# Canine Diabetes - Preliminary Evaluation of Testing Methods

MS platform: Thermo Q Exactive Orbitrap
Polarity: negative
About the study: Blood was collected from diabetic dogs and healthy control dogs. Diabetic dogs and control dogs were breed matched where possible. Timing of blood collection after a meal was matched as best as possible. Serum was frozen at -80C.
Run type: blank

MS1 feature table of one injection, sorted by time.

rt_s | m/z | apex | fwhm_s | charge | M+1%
999 | 101.9410 | 2.9e4 | 3 | - | -
999 | 116.8946 | 1.5e5 | 10 | - | -
999 | 792.5343 | 3.1e4 | 4 | - | -
1000 | 148.0516 | 6.5e4 | 2 | - | -
1000 | 194.9734 | 4.7e4 | 1 | - | -
1000 | 90.0093 | 4.3e4 | 2 | - | -
1000 | 144.0566 | 3.8e4 | 2 | - | -
1000 | 104.0251 | 3.4e4 | 2 | - | -
1000 | 134.0725 | 3.0e4 | 2 | - | -
1000 | 186.0784 | 2.5e4 | 2 | - | -
1000 | 116.7955 | 6.1e4 | 1 | - | -
1000 | 794.5445 | 2.9e4 | 3 | - | -
1000 | 93.0203 | 3.5e4 | 2 | - | -
1000 | 315.0752 | 8.2e4 | 4 | - | -
1000 | 166.0404 | 3.3e4 | 4 | - | -
1001 | 778.5596 | 3.0e4 | 1 | - | -
1001 | 211.0462 | 2.9e4 | 4 | - | -
1001 | 655.1588 | 1.5e5 | 3 | 1 | 63
1001 | 240.0600 | 5.4e4 | 13 | - | -
1001 | 297.0470 | 2.8e4 | 3 | - | -
1002 | 91.0216 | 5.9e4 | 4 | - | -
1002 | 223.0280 | 3.8e4 | 5 | - | -
1002 | 241.0565 | 3.4e4 | 3 | - | -
1002 | 836.5463 | 2.9e4 | 7 | - | -
1002 | 116.9637 | 1.3e5 | 2 | - | -
1002 | 359.0838 | 2.4e4 | 3 | - | -
1002 | 918.5477 | 3.4e4 | 11 | - | -
1003 | 876.5763 | 6.0e4 | 30 | - | -
1003 | 83.9301 | 3.3e4 | 4 | - | -
1003 | 138.9101 | 2.4e4 | 6 | - | -
1003 | 138.0197 | 2.6e4 | 2 | - | -
1004 | 903.5242 | 6.4e4 | 37 | - | -
1004 | 817.5815 | 4.2e4 | 22 | - | -
1004 | 195.9259 | 2.5e4 | 1 | - | -
1004 | 776.5415 | 5.4e4 | 43 | - | -
1004 | 320.8908 | 2.9e4 | 6 | - | -
1004 | 894.5493 | 2.5e4 | 2 | - | -
1004 | 841.5821 | 5.5e4 | 35 | 1 | 44
1004 | 201.9062 | 4.5e4 | 28 | - | -
1004 | 117.0604 | 7.9e4 | 3 | - | -
